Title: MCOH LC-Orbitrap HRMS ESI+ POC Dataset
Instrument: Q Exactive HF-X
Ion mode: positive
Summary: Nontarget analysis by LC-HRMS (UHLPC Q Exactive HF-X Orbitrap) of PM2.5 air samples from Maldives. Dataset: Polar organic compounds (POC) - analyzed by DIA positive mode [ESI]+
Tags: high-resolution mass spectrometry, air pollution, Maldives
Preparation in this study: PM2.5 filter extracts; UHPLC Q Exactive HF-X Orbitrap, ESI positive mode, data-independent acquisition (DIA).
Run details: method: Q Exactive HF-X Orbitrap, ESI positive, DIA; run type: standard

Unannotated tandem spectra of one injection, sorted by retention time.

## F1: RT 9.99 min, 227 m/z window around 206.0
strong (>30%): 100.116
medium (5-30%): 51.023 53.039 55.055 59.061 65.039 67.054 77.041 79.059 81.077 83.093 89.045 89.066 91.060 93.074 95.054 95.090 98.988 101.118 103.057 105.046 105.071 107.087 115.054 121.101 128.062 130.065 152.062
weak (<5%): 55.018 69.070 71.049 109.101 119.086 146.060 160.076 165.070

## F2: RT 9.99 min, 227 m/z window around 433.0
strong (>30%): 55.055 100.116 210.149
medium (5-30%): 57.070 59.061 82.073 83.057 83.093 100.079 101.118 110.060 111.044 182.154 211.153 213.178 227.176 228.160 242.175 259.202 337.212 343.307 369.239 401.265 423.247
weak (<5%): 56.058 67.054 73.065 81.077 91.060 98.100 128.071 163.644 209.165 276.728 326.281 370.242

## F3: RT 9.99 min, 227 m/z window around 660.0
strong (>30%): 100.116 182.154 210.149
medium (5-30%): 55.055 83.093 100.079 101.118 111.044 128.071 139.087 140.071 183.158 209.165 226.192
weak (<5%): 82.073 98.100 110.060 112.076 126.091 127.087 192.138 211.153 227.176

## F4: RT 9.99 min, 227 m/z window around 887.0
strong (>30%): 70.065 86.103 87.050 89.066 100.116 164.921 209.165 210.149 215.128 679.513 680.516 822.508
medium (5-30%): 73.029 81.077 83.057 95.054 95.090 99.048 107.087 111.044 119.086 120.081 125.096 133.086 137.060 142.939 147.044 164.930 182.154 182.191 453.344 701.495 792.600 807.560 823.510 829.542

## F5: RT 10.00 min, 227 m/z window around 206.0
strong (>30%): 100.116
medium (5-30%): 51.023 53.039 55.055 65.039 67.054 77.041 79.059 81.077 83.093 89.045 89.066 91.060 93.074 95.054 95.090 98.988 101.118 103.057 105.071 107.087 115.054 121.101 128.062 160.076
weak (<5%): 59.061 69.070 71.049 105.046 109.065 109.101 119.086 130.065 146.060 152.062 173.133

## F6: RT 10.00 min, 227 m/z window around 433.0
strong (>30%): 55.055 100.116 210.149
medium (5-30%): 59.061 82.073 83.057 83.093 100.079 101.118 110.060 111.044 163.644 182.154 209.165 211.153 213.178 227.176 228.160 242.175 259.202 337.212 343.307 369.239 401.265 423.247
weak (<5%): 56.058 57.070 67.054 81.077 91.060 98.100 128.071 243.179 326.280 370.242 424.250

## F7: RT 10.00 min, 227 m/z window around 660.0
strong (>30%): 100.116 182.154 210.149
medium (5-30%): 55.055 83.093 100.079 101.118 111.044 128.071 139.087 140.071 183.158 209.165 226.191
weak (<5%): 82.073 110.060 112.076 117.139 126.091 127.087 192.138 211.153 227.176

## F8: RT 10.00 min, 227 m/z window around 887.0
strong (>30%): 70.065 86.103 87.050 89.066 100.116 133.086 164.921 209.165 210.149 215.128 679.513 680.516 822.507
medium (5-30%): 72.081 73.029 81.077 83.057 83.093 85.035 93.074 95.054 95.090 99.048 111.044 120.081 125.096 128.071 142.939 147.044 164.930 182.154 182.191 228.160 336.229 453.344 701.496

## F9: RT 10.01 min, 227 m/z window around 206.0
strong (>30%): 100.116
medium (5-30%): 51.023 53.039 55.055 59.061 65.039 67.054 77.041 79.059 81.077 83.093 89.045 91.060 93.074 95.054 95.090 98.988 101.118 105.046 105.071 107.087 115.054 121.101 128.062 146.060 160.076
weak (<5%): 69.070 103.057 109.101 119.086 123.081 130.065 133.101 152.062 165.070 173.133

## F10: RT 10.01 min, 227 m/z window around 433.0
strong (>30%): 55.055 100.116 210.149
medium (5-30%): 59.061 82.073 83.057 83.093 100.079 111.044 182.154 213.178 227.176 228.160 242.175 337.212 343.307 369.239 401.265 423.247
weak (<5%): 56.058 57.070 67.054 73.065 81.077 91.060 98.100 101.118 110.060 126.092 128.071 163.644 209.165 211.152 259.202 326.280 370.242

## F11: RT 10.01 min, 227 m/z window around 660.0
strong (>30%): 100.116 182.154 210.149
medium (5-30%): 55.055 83.093 100.079 101.118 111.044 128.071 139.087 140.071 183.158 209.165 226.192
weak (<5%): 82.073 98.100 110.060 112.076 117.139 126.091 127.087 211.153 227.176

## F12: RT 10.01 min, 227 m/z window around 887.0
strong (>30%): 70.065 86.103 87.050 89.066 100.116 164.921 209.165 210.149 215.128 453.344 679.513 680.516
medium (5-30%): 81.077 93.074 95.054 95.090 97.068 99.048 107.087 111.044 120.081 123.081 125.096 128.071 133.086 142.939 147.044 164.930 180.895 182.154 182.191 184.074 701.495 773.963 822.507 823.511
